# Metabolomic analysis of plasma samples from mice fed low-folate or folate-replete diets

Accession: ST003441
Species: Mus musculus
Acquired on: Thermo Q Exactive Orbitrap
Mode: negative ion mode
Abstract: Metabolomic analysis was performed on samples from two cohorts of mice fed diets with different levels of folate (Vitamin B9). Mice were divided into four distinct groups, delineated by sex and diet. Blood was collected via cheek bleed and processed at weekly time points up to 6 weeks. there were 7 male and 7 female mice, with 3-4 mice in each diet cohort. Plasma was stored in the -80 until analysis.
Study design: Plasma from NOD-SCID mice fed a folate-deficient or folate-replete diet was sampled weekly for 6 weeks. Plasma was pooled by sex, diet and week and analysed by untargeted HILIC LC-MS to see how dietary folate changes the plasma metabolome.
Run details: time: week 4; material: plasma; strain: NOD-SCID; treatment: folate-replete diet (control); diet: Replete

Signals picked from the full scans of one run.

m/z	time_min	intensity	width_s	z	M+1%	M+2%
310.903	11.75	9.8e4	56	1	22	-
233.925	11.75	5.1e4	35	-	-	-
351.058	11.77	2.0e5	12	1	12	-
209.031	11.77	1.3e5	12	-	-	-
261.073	11.77	3.9e4	12	-	-	-
289.068	11.79	9.3e4	10	-	-	-
118.999	11.79	7.9e4	11	-	-	-
271.058	11.79	6.6e4	8	-	-	-
176.943	11.79	4.7e4	56	-	-	-
252.984	11.81	2.2e5	11	-	-	-
260.126	11.81	1.8e5	12	-	-	-
330.961	11.81	1.2e5	10	-	-	-
196.929	11.81	1.0e5	69	-	-	-
224.916	11.81	6.5e4	57	-	-	-
174.955	11.81	6.2e4	51	-	-	-
286.014	11.81	5.2e4	62	-	-	-
251.987	11.83	5.8e4	11	-	-	-
217.072	11.85	5.5e4	15	-	-	-
190.036	11.85	4.9e4	11	-	-	-
146.046	11.87	1.8e5	10	-	-	-
221.155	11.87	5.4e4	84	-	-	-
214.940	11.87	4.4e4	55	-	-	-
158.944	11.89	8.1e4	65	-	-	-
156.944	11.89	6.1e4	38	-	-	-
232.925	11.91	2.3e5	51	-	-	-
233.001	11.91	6.0e4	13	-	-	-
151.040	11.93	1.7e5	45	-	-	-
155.947	11.93	5.6e4	42	-	-	-
79.957	11.93	3.9e4	10	-	-	-
236.922	11.93	3.8e4	37	-	-	-
74.994	11.93	3.4e4	79	-	-	-
256.896	11.95	5.1e4	62	-	-	-
360.870	11.95	4.1e4	36	-	-	-
186.000	11.95	3.4e4	12	-	-	-
252.979	11.96	4.8e4	7	-	-	-
187.025	11.98	3.9e4	11	-	-	-
205.036	12.00	2.5e5	13	1	8	-
258.922	12.00	1.6e5	49	-	-	-
136.008	12.00	9.5e4	14	-	-	-
221.952	12.00	5.5e4	13	-	-	-
112.937	12.00	5.5e4	13	-	-	-
313.005	12.00	5.2e4	19	-	-	-
79.957	12.00	5.1e4	11	-	-	-
257.925	12.00	4.7e4	39	-	-	-
230.988	12.00	4.4e4	10	-	-	-
277.145	12.00	3.8e4	86	-	-	-
201.077	12.00	3.3e4	75	-	-	-
166.976	12.02	1.7e5	10	-	-	-
292.892	12.02	1.5e5	55	-	-	-
205.973	12.02	8.0e4	13	-	-	-
200.969	12.02	5.4e4	13	-	-	-
328.926	12.02	3.5e4	29	-	-	-
236.024	12.04	1.1e5	10	-	-	-
244.953	12.04	8.1e4	10	-	-	-
168.982	12.04	7.9e4	11	-	-	-
145.099	12.04	4.0e4	21	-	-	-
98.398	12.04	3.9e4	14	-	-	-
197.959	12.04	3.9e4	57	-	-	-
122.073	12.04	3.7e4	38	-	-	-
873.677	12.04	3.5e4	58	-	-	-
305.070	12.06	3.5e5	12	2	27	-
78.959	12.06	3.3e5	17	-	-	-
308.073	12.06	1.5e5	12	2	21	-
639.138	12.06	9.9e4	11	1	21	-
226.942	12.06	4.2e4	13	-	-	-
322.931	12.06	3.7e4	11	-	-	-
633.131	12.08	1.7e5	11	1	30	-
614.152	12.08	1.6e5	11	1	26	27
655.113	12.08	7.0e4	12	-	-	-
306.572	12.08	4.5e4	10	-	-	-
335.903	12.08	3.6e4	37	-	-	-
661.119	12.08	3.5e4	11	-	-	-
390.983	12.08	3.4e4	18	-	-	-
336.899	12.10	1.3e5	35	-	-	-
677.096	12.10	4.2e4	11	-	-	-
406.904	12.10	3.5e4	32	-	-	-
162.961	12.12	6.4e4	32	-	-	-
140.979	12.12	4.0e4	39	-	-	-
206.047	12.12	4.0e4	38	-	-	-
204.914	12.12	3.6e4	35	-	-	-
154.948	12.16	4.7e5	52	-	-	-
173.958	12.16	1.0e5	50	-	-	-
366.928	12.16	7.2e4	10	-	-	-
122.968	12.16	6.0e4	44	-	-	-
134.974	12.16	5.1e4	33	-	-	-
288.950	12.18	3.0e5	10	-	-	-
210.973	12.18	1.5e5	10	-	-	-
340.932	12.18	1.1e5	8	-	-	-
554.126	12.18	9.3e4	11	1	21	-
262.954	12.18	6.1e4	10	-	-	-
270.940	12.18	6.0e4	11	-	-	-
276.932	12.18	5.8e4	38	-	-	-
194.941	12.18	5.7e4	31	-	-	-
273.002	12.18	5.0e4	11	-	-	-
188.940	12.18	4.8e4	35	-	-	-
228.933	12.18	3.6e4	29	-	-	-
280.903	12.18	3.4e4	33	-	-	-
289.950	12.18	3.4e4	8	-	-	-
287.954	12.20	6.5e4	10	-	-	-
298.914	12.20	6.1e4	33	-	-	-
220.937	12.20	4.4e4	42	-	-	-
209.976	12.20	4.0e4	10	-	-	-
261.073	12.20	3.5e4	8	-	-	-
247.058	12.22	8.3e4	7	-	-	-
373.040	12.22	7.3e4	7	-	-	-
229.047	12.22	6.9e4	7	-	-	-
194.906	12.22	6.0e4	71	-	-	-
348.904	12.24	1.9e5	6	-	-	-
216.919	12.24	1.4e5	7	-	-	-
238.902	12.24	6.9e4	4	-	-	-
98.956	12.26	4.8e5	4	-	-	-
218.945	12.26	1.6e5	6	-	-	-
449.025	12.26	1.5e5	5	-	-	-
270.926	12.26	1.5e5	6	-	-	-
330.893	12.26	1.4e5	6	-	-	-
158.935	12.26	1.2e5	6	-	-	-
336.869	12.26	6.6e4	8	-	-	-
374.900	12.26	6.1e4	5	-	-	-
229.003	12.26	4.5e4	8	-	-	-
356.889	12.26	4.1e4	9	-	-	-
238.892	12.28	1.3e5	7	-	-	-
253.915	12.28	1.1e5	8	-	-	-
278.912	12.28	5.6e4	15	-	-	-
547.948	12.28	4.6e4	13	-	-	-
338.855	12.30	1.1e5	12	-	-	-
472.783	12.30	9.4e4	12	-	-	-
96.934	12.30	8.8e4	5	-	-	-
152.918	12.30	7.6e4	18	-	-	-
232.875	12.30	6.6e4	8	-	-	-
216.898	12.30	6.2e4	13	-	-	-
576.759	12.30	6.0e4	11	-	-	-
185.893	12.30	5.0e4	6	-	-	-
199.098	12.30	3.6e4	13	-	-	-
320.884	12.30	3.4e4	5	-	-	-
456.809	12.32	2.7e5	12	-	-	-
132.868	12.32	2.7e5	13	-	-	-
352.834	12.32	1.2e5	12	-	-	-
450.791	12.32	1.1e5	9	-	-	-
176.934	12.32	1.0e5	15	-	-	-
136.863	12.32	9.1e4	16	-	-	-
434.827	12.32	8.5e4	11	-	-	-
221.801	12.32	8.2e4	47	-	-	-
374.854	12.32	6.5e4	7	-	-	-
194.999	12.32	6.1e4	8	-	-	-
156.927	12.32	5.0e4	9	-	-	-
194.858	12.32	4.4e4	7	-	-	-
412.843	12.32	4.3e4	8	-	-	-
882.560	12.32	3.3e4	14	-	-	-
176.917	12.34	3.5e5	9	-	-	-
175.937	12.34	9.1e4	9	-	-	-
218.914	12.34	7.1e4	12	-	-	-
225.797	12.34	6.8e4	42	-	-	-
217.909	12.34	6.2e4	12	-	-	-
330.852	12.34	5.4e4	6	-	-	-
554.764	12.34	4.7e4	9	-	-	-
84.009	12.34	4.2e4	34	-	-	-
122.033	12.34	3.6e4	19	-	-	-
195.927	12.36	4.0e5	9	-	-	-
218.906	12.36	3.5e5	12	-	-	-
97.960	12.36	3.4e5	9	-	-	-
314.877	12.36	2.3e5	9	-	-	-
254.895	12.36	2.2e5	9	-	-	-
138.971	12.36	1.8e5	13	-	-	-
196.867	12.36	1.8e5	182	-	-	-
134.865	12.36	1.4e5	15	-	-	-
276.877	12.36	1.3e5	7	-	-	-
292.896	12.36	1.2e5	7	-	-	-
254.904	12.36	1.0e5	14	-	-	-
79.957	12.36	1.0e5	9	-	-	-
406.016	12.36	1.0e5	13	-	-	-
427.999	12.36	6.7e4	15	-	-	-
238.880	12.36	6.3e4	13	-	-	-
358.869	12.36	5.5e4	11	-	-	-
414.821	12.36	4.6e4	5	-	-	-
371.067	12.36	4.5e4	25	-	-	-
458.805	12.36	4.4e4	12	-	-	-
178.913	12.36	4.1e4	8	-	-	-
156.940	12.36	3.5e4	11	-	-	-
332.838	12.36	3.4e4	11	-	-	-
330.843	12.38	3.0e5	11	-	-	-
232.884	12.38	2.5e5	12	-	-	-
308.049	12.38	1.8e5	16	-	-	-
294.887	12.38	8.9e4	11	-	-	-
280.891	12.38	7.1e4	9	-	-	-
396.826	12.38	6.3e4	7	-	-	-
314.865	12.40	4.9e5	12	1	17	26
96.957	12.40	2.6e5	8	-	-	-
434.814	12.40	2.0e5	11	1	16	-
96.985	12.40	1.3e5	12	-	-	-
134.916	12.40	8.0e4	16	-	-	-
95.025	12.40	4.3e4	50	-	-	-
198.928	12.40	4.3e4	9	-	-	-
336.848	12.40	3.5e4	12	-	-	-
296.974	12.42	1.5e5	7	-	-	-
107.934	12.42	1.3e5	207	-	-	-
456.795	12.42	3.4e4	9	-	-	-
391.033	12.44	4.4e5	5	-	-	-
390.037	12.44	1.1e5	5	-	-	-
312.933	12.44	9.9e4	7	-	-	-
136.940	12.44	8.0e4	18	-	-	-
96.009	12.44	4.7e4	39	-	-	-
295.977	12.44	3.3e4	5	-	-	-
288.988	12.46	3.9e5	8	-	-	-
408.924	12.46	1.1e5	8	-	-	-
310.957	12.46	8.2e4	12	-	-	-
206.946	12.46	6.7e4	13	-	-	-
111.013	12.46	5.3e4	16	-	-	-
432.938	12.46	4.2e4	12	-	-	-
332.939	12.48	8.3e4	9	-	-	-
128.987	12.48	5.2e4	5	-	-	-
279.953	12.48	5.1e4	9	-	-	-
156.067	12.48	4.1e4	16	-	-	-
144.046	12.48	4.0e4	51	-	-	-
310.970	12.50	4.5e5	8	-	-	-
231.000	12.50	3.7e5	11	1	11	16
450.949	12.50	3.0e5	6	-	-	-
126.989	12.50	2.4e5	11	-	-	-
217.017	12.50	1.8e5	12	-	-	-
154.999	12.50	8.8e4	14	-	-	-
449.953	12.50	8.6e4	5	-	-	-
430.919	12.50	7.7e4	6	-	-	-
167.108	12.50	4.9e4	16	-	-	-
130.999	12.50	4.9e4	18	-	-	-
169.124	12.50	4.0e4	27	-	-	-
332.951	12.52	9.7e4	13	-	-	-
169.000	12.52	5.7e4	11	-	-	-
147.030	12.54	3.6e5	16	-	-	-
213.002	12.54	2.7e5	12	-	-	-
405.030	12.54	1.7e5	7	-	-	-
96.978	12.54	1.6e5	126	-	-	-
405.017	12.54	1.1e5	8	-	-	-
310.979	12.54	9.6e4	9	-	-	-
191.037	12.54	9.2e4	9	-	-	-
426.999	12.54	7.1e4	5	-	-	-
246.978	12.54	6.9e4	12	-	-	-
216.020	12.54	6.3e4	9	-	-	-
170.119	12.54	4.5e4	123	-	-	-
250.987	12.54	4.5e4	12	-	-	-
232.989	12.54	3.5e4	7	-	-	-
105.936	12.56	2.3e5	213	-	-	-
191.009	12.56	2.0e5	14	-	-	-
252.982	12.56	1.1e5	15	-	-	-
332.961	12.56	8.4e4	8	-	-	-
228.976	12.56	7.2e4	9	-	-	-
866.561	12.56	5.8e4	26	-	-	-
250.958	12.56	5.3e4	5	-	-	-
169.012	12.56	4.4e4	13	-	-	-
189.125	12.57	1.6e5	15	-	-	-
234.984	12.57	1.4e5	13	-	-	-
191.034	12.57	1.3e5	13	-	-	-
74.991	12.57	8.5e4	177	-	-	-
239.060	12.57	6.2e4	23	-	-	-
191.051	12.57	6.0e4	15	-	-	-
345.080	12.57	5.3e4	9	-	-	-
216.929	12.57	5.2e4	38	-	-	-
191.001	12.57	4.7e4	7	-	-	-
822.583	12.57	3.7e4	23	-	-	-
277.145	12.57	3.6e4	43	-	-	-
205.036	12.59	2.7e5	9	-	-	-
211.098	12.59	5.1e4	41	-	-	-
367.062	12.59	4.2e4	8	-	-	-
190.996	12.59	3.5e4	14	-	-	-
127.052	12.59	3.4e4	12	-	-	-
157.015	12.61	2.2e5	8	-	-	-
848.606	12.61	1.0e5	119	-	-	-
78.959	12.63	1.3e5	6	-	-	-
264.953	12.63	6.8e4	55	-	-	-
251.033	12.63	4.2e4	11	-	-	-
273.014	12.63	3.8e4	11	-	-	-
200.174	12.63	3.6e4	6	-	-	-
260.911	12.65	3.7e4	43	-	-	-
216.982	12.65	3.7e4	10	-	-	-
216.919	12.67	8.4e4	21	-	-	-
100.041	12.67	3.4e4	54	-	-	-
285.155	12.69	6.6e4	12	-	-	-
154.063	12.69	6.3e4	17	-	-	-
78.959	12.71	1.4e5	10	-	-	-
85.030	12.71	1.3e5	20	-	-	-
118.952	12.71	4.4e4	57	-	-	-
76.970	12.73	4.3e5	10	-	-	-
886.560	12.73	1.4e5	45	-	-	-
239.017	12.73	6.2e4	55	-	-	-
236.912	12.73	3.4e4	29	-	-	-
305.049	12.75	8.6e4	15	-	-	-
306.077	12.75	5.3e4	57	-	-	-
238.902	12.75	3.7e4	20	-	-	-
174.947	12.77	1.9e5	46	-	-	-
308.058	12.77	5.4e4	58	-	-	-
93.001	12.77	3.4e4	395	-	-	-
133.015	12.79	7.1e4	37	-	-	-
286.913	12.81	3.4e4	23	-	-	-
170.997	12.83	1.1e5	35	-	-	-
154.999	12.87	8.0e4	11	-	-	-
158.945	12.87	6.3e4	51	-	-	-
206.047	12.87	5.3e4	59	-	-	-
194.906	12.87	4.6e4	30	-	-	-
210.932	12.87	3.8e4	23	-	-	-
198.955	12.89	1.6e5	66	-	-	-
139.007	12.89	9.5e4	37	-	-	-
258.922	12.91	2.0e5	63	-	-	-
208.935	12.91	8.4e4	26	-	-	-
310.903	12.93	7.8e4	31	1	31	-
159.114	12.93	7.7e4	16	-	-	-
173.958	12.95	1.6e5	35	1	16	-
292.892	12.95	1.4e5	34	-	-	-
174.955	12.95	9.8e4	39	-	-	-
154.063	12.95	6.3e4	33	-	-	-
233.925	12.95	5.1e4	31	-	-	-
234.914	12.97	8.0e4	37	-	-	-
155.947	12.97	7.2e4	41	-	-	-
252.925	12.97	5.9e4	37	-	-	-
857.526	12.97	3.8e4	40	-	-	-
314.888	12.97	3.8e4	50	-	-	-
336.899	12.99	1.3e5	49	-	-	-
406.904	12.99	7.4e4	42	-	-	-
335.903	12.99	3.6e4	47	-	-	-
232.925	13.01	3.2e5	35	-	-	-
78.959	13.01	1.3e5	7	-	-	-
298.914	13.03	8.7e4	50	-	-	-
156.944	13.03	8.2e4	50	-	-	-
180.959	13.03	5.1e4	38	-	-	-
221.155	13.07	4.8e4	308	-	-	-
235.122	13.07	3.7e4	203	-	-	-
228.932	13.09	7.7e4	41	-	-	-
358.881	13.09	5.5e4	44	-	-	-
257.925	13.11	5.2e4	60	-	-	-
140.979	13.13	5.7e4	52	-	-	-
320.896	13.13	4.8e4	45	-	-	-
188.940	13.15	6.3e4	46	-	-	-
224.916	13.15	5.7e4	41	-	-	-
156.956	13.15	4.1e4	38	-	-	-
134.973	13.17	6.6e4	45	-	-	-
204.914	13.17	5.3e4	47	-	-	-
222.916	13.17	4.5e4	42	-	-	-
78.959	13.23	9.2e4	7	-	-	-
194.940	13.23	8.2e4	46	-	-	-
162.961	13.26	1.1e5	50	-	-	-
125.900	13.28	4.1e4	6	-	-	-
206.950	13.28	4.0e4	45	-	-	-
386.034	13.42	2.0e5	12	1	12	7
121.030	13.44	2.7e5	5	-	-	-
389.038	13.44	7.4e4	11	-	-	-
408.016	13.44	3.7e4	10	-	-	-
287.040	13.48	4.3e4	33	-	-	-
285.039	13.48	3.6e4	33	-	-	-
291.056	13.50	7.6e4	31	-	-	-
243.082	13.50	4.3e4	32	-	-	-
313.187	13.52	2.4e5	31	-	-	-
185.091	13.52	2.4e5	25	-	-	-
80.965	13.52	2.4e5	12	-	-	-
265.058	13.52	1.9e5	27	-	-	-
353.179	13.52	6.2e4	19	-	-	-
269.074	13.52	4.5e4	28	-	-	-
419.151	13.52	3.8e4	22	-	-	-
203.089	13.56	9.9e4	29	-	-	-
219.067	13.58	7.4e4	28	-	-	-
331.185	13.58	6.1e4	21	1	23	-
181.060	13.58	5.4e4	23	-	-	-
371.177	13.58	3.3e4	17	-	-	-
146.102	13.60	2.2e5	21	1	6	-
153.113	13.60	2.2e5	22	-	-	-
229.081	13.60	4.3e4	27	-	-	-
98.025	13.66	1.0e5	336	-	-	-
96.970	13.68	3.2e5	18	-	-	-
141.067	13.68	3.7e4	30	-	-	-
96.009	13.72	7.5e4	73	-	-	-
251.063	13.72	4.1e4	25	-	-	-
121.030	13.76	2.7e5	13	-	-	-
319.064	13.78	9.1e4	25	-	-	-
188.940	13.88	4.3e4	21	-	-	-
228.932	13.90	4.7e4	15	-	-	-
121.030	13.92	2.9e5	13	-	-	-
162.961	13.92	9.3e4	21	-	-	-
280.904	13.92	5.2e4	22	-	-	-
204.914	13.92	3.7e4	21	-	-	-
126.056	13.98	3.4e4	258	-	-	-
80.965	14.00	2.7e5	46	-	-	-
341.193	14.00	1.4e5	18	1	14	-
301.051	14.00	8.9e4	39	-	-	-
362.149	14.00	4.7e4	33	-	-	-
253.077	14.06	4.5e4	34	-	-	-
973.343	14.06	3.6e4	6	-	-	-
293.064	14.08	1.3e5	27	-	-	-
391.181	14.08	1.3e5	19	1	21	-
384.193	14.08	1.2e5	23	1	20	-
211.061	14.08	7.8e4	27	-	-	-
357.225	14.08	5.5e4	16	-	-	-
271.082	14.08	5.3e4	20	-	-	-
178.060	14.10	4.4e5	28	-	-	-
121.030	14.10	2.6e5	7	-	-	-
521.329	14.10	2.3e5	12	-	-	-
695.444	14.10	4.6e4	11	1	36	-
279.069	14.10	4.2e4	33	-	-	-
455.016	14.10	3.4e4	29	-	-	-
175.109	14.10	3.4e4	20	-	-	-
565.295	14.12	7.4e4	14	-	-	-
385.174	14.12	5.3e4	14	-	-	-
413.163	14.12	3.7e4	20	-	-	-
315.046	14.12	3.6e4	35	-	-	-
156.078	14.14	3.1e5	18	-	-	-
